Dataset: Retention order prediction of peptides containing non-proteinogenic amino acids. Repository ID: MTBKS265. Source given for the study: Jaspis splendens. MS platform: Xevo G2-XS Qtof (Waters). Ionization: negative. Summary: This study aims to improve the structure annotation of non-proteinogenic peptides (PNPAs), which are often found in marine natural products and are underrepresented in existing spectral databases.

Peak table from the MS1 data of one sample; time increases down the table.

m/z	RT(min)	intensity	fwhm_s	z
509.105	2.78	3.7e2	0	-
146.023	2.79	4.3e2	2	-
464.118	2.79	4.0e2	1	-
101.940	2.79	4.2e2	1	-
562.001	2.79	3.0e2	1	-
388.058	2.80	3.4e2	1	-
562.009	2.80	2.7e2	1	-
591.122	2.81	2.7e2	1	-
578.155	2.81	4.0e2	1	-
116.931	2.81	2.6e2	1	-
299.079	2.81	3.0e2	1	-
235.925	2.82	3.1e2	1	-
509.102	2.82	3.3e2	1	1
760.201	2.82	3.2e2	1	-
463.076	2.83	4.6e2	1	-
301.081	2.83	2.9e2	1	-
299.076	2.83	4.6e2	2	-
760.218	2.84	3.3e2	1	1
509.098	2.84	3.5e2	1	-
318.095	2.84	3.1e2	1	-
463.088	2.84	5.6e2	1	-
301.073	2.84	4.9e2	2	-
760.206	2.85	3.0e2	1	-
145.932	2.86	3.4e2	1	-
775.191	2.86	3.0e2	1	1
408.049	2.86	4.4e2	1	-
741.204	2.86	2.8e2	1	-
169.015	2.86	6.1e2	2	-
408.035	2.86	2.8e2	2	-
345.117	2.87	3.7e2	0	-
463.094	2.87	3.5e2	1	-
297.102	2.87	3.4e2	1	-
408.043	2.88	5.6e2	1	-
775.201	2.88	3.2e2	1	-
300.118	2.88	3.1e2	0	-
477.106	2.88	2.8e2	1	-
145.931	2.88	3.0e2	1	-
597.137	2.88	2.6e2	1	-
760.211	2.88	2.9e2	2	-
315.053	2.88	4.7e2	1	-
775.189	2.88	3.4e2	1	-
297.099	2.89	5.9e2	1	1
299.134	2.89	4.5e2	1	-
477.097	2.89	3.9e2	1	-
759.218	2.89	3.9e2	1	-
579.164	2.89	2.8e2	1	-
408.048	2.89	4.2e2	1	-
345.115	2.89	4.2e2	1	-
477.117	2.89	4.5e2	0	-
143.035	2.89	2.8e2	2	-
300.114	2.90	4.7e2	1	-
398.034	2.90	3.6e2	1	-
297.105	2.90	4.2e2	1	-
355.107	2.90	4.0e2	2	1
461.143	2.90	3.1e2	1	-
597.151	2.90	4.3e2	1	-
741.188	2.91	3.1e2	1	-
477.110	2.91	5.2e2	1	-
297.095	2.91	6.5e2	1	-
135.046	2.92	5.9e2	3	-
760.209	2.92	4.1e2	1	-
299.107	2.92	2.6e2	1	-
597.147	2.92	6.3e2	0	-
759.212	2.92	5.0e2	1	-
759.188	2.92	3.6e2	3	-
135.051	2.93	3.4e2	0	-
597.136	2.93	2.8e2	1	-
597.155	2.93	4.8e2	1	-
135.042	2.93	3.4e2	1	-
145.933	2.93	2.7e2	2	-
116.931	2.94	3.0e2	1	-
255.048	2.94	7.2e2	1	-
328.111	2.94	3.9e2	0	-
525.115	2.94	2.6e2	1	-
135.045	2.94	3.5e2	0	-
759.201	2.95	6.0e2	2	-
328.118	2.95	5.9e2	1	-
427.032	2.95	3.9e2	0	-
148.047	2.95	3.4e2	2	-
426.020	2.96	5.1e2	2	-
597.164	2.96	3.3e2	1	-
863.185	2.96	3.3e2	2	1
538.205	2.97	5.8e2	1	1
427.026	2.97	3.4e2	1	-
863.199	2.97	2.6e2	0	-
427.032	2.97	4.2e2	1	-
526.054	2.98	2.7e2	1	-
759.194	2.98	5.7e2	1	-
255.054	2.98	5.0e2	1	-
497.139	2.99	3.5e2	1	-
101.942	2.99	2.8e2	1	-
235.923	2.99	2.6e2	1	-
206.972	3.00	5.7e2	1	-
579.124	3.00	3.5e2	1	-
178.973	3.00	3.0e2	0	-
429.136	3.00	2.6e2	1	-
537.189	3.00	2.9e2	1	-
355.103	3.00	7.1e2	3	-
428.140	3.01	5.0e2	1	-
145.934	3.01	4.0e2	1	-
